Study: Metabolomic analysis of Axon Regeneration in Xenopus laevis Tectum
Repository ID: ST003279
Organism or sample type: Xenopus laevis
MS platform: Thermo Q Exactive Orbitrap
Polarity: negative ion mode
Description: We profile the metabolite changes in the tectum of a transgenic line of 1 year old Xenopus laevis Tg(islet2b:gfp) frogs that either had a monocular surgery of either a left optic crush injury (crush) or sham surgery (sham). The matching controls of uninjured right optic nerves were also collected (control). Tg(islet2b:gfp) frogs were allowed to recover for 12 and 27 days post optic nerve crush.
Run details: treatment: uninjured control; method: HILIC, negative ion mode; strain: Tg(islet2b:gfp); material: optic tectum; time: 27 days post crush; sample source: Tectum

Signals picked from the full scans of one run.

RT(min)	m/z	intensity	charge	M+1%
1.25	459.197	2.4e4	-	-
1.25	172.867	2.2e4	-	-
1.25	258.047	2.2e4	-	-
1.25	159.859	2.2e4	-	-
1.25	176.817	2.2e4	-	-
1.25	171.831	2.1e4	-	-
1.25	156.056	1.9e4	-	-
1.25	126.904	1.9e4	-	-
1.25	171.830	1.9e4	-	-
1.25	153.868	1.8e4	-	-
1.25	211.018	1.8e4	-	-
1.25	260.141	1.8e4	-	-
1.25	232.109	1.8e4	-	-
1.25	165.843	1.7e4	-	-
1.25	121.003	1.7e4	-	-
1.25	178.815	1.7e4	-	-
1.25	215.868	1.7e4	-	-
1.25	157.870	1.7e4	-	-
1.25	180.899	1.6e4	-	-
1.25	160.007	1.6e4	-	-
1.25	316.948	1.5e4	-	-
1.25	94.924	1.5e4	-	-
1.25	305.964	1.5e4	-	-
1.25	169.835	1.5e4	-	-
1.25	264.136	1.5e4	-	-
1.25	170.944	1.4e4	-	-
1.25	228.994	1.4e4	-	-
1.25	219.845	1.4e4	-	-
1.25	260.099	1.4e4	-	-
1.25	217.865	1.3e4	-	-
1.25	179.840	1.2e4	-	-
1.25	245.752	1.2e4	-	-
1.25	105.018	1.1e4	-	-
1.25	307.961	1.1e4	-	-
1.25	267.848	1.1e4	-	-
1.25	181.837	1.1e4	-	-
1.25	297.869	1.1e4	-	-
1.25	332.123	1.1e4	-	-
1.25	135.075	1.1e4	-	-
1.25	209.061	1.0e4	-	-
1.25	224.077	1.0e4	-	-
1.25	254.107	1.0e4	-	-
1.25	231.071	1.0e4	-	-
1.25	117.018	9.8e3	-	-
1.25	249.942	9.4e3	-	-
1.25	169.873	9.2e3	-	-
1.25	124.990	8.9e3	-	-
1.25	117.020	8.8e3	-	-
1.25	299.866	8.7e3	-	-
1.25	133.991	8.1e3	-	-
1.27	68.994	7.7e4	-	-
1.27	200.119	7.6e4	-	-
1.27	391.189	2.4e4	-	-
1.27	345.184	1.5e4	-	-
1.34	164.835	1.9e5	-	-
1.34	257.819	1.7e5	-	-
1.34	186.103	8.8e4	-	-
1.34	135.970	6.3e4	-	-
1.34	209.833	5.9e4	-	-
1.34	110.975	1.9e4	-	-
1.34	126.935	1.2e4	-	-
1.34	172.093	1.1e4	-	-
1.34	235.926	1.0e4	-	-
1.37	178.977	7.8e4	-	-
1.37	352.073	2.3e4	-	-
1.41	136.891	3.2e4	-	-
1.41	144.922	3.0e4	-	-
1.42	80.974	2.2e5	1	1
1.42	134.894	1.0e5	-	-
1.42	107.993	3.7e4	-	-
1.42	221.874	3.4e4	-	-
1.42	165.018	2.8e4	1	11
1.42	124.983	2.5e4	-	-
1.42	277.131	2.3e4	-	-
1.42	248.894	2.2e4	-	-
1.42	161.913	2.1e4	-	-
1.42	223.872	1.6e4	-	-
1.42	194.855	1.6e4	-	-
1.42	249.099	1.5e4	1	17
1.42	211.018	1.5e4	1	12
1.42	263.115	1.4e4	-	-
1.42	250.892	1.0e4	-	-
1.42	236.081	9.7e3	-	-
1.42	196.852	9.7e3	-	-
1.46	243.899	1.1e5	-	-
1.46	245.895	4.0e4	-	-
1.46	240.902	1.8e4	-	-
1.46	112.981	8.0e3	-	-
1.48	80.974	2.0e5	1	2
1.48	244.985	1.8e5	1	5
1.48	148.952	1.3e5	-	-
1.48	226.978	1.1e5	-	-
1.48	336.078	1.0e5	1	13
1.48	84.989	7.4e4	-	-
1.48	248.961	6.5e4	-	-
1.48	144.923	4.8e4	-	-
1.48	344.979	4.5e4	-	-
1.48	224.983	4.5e4	-	-
1.48	248.973	4.4e4	-	-
1.48	418.081	3.6e4	-	-
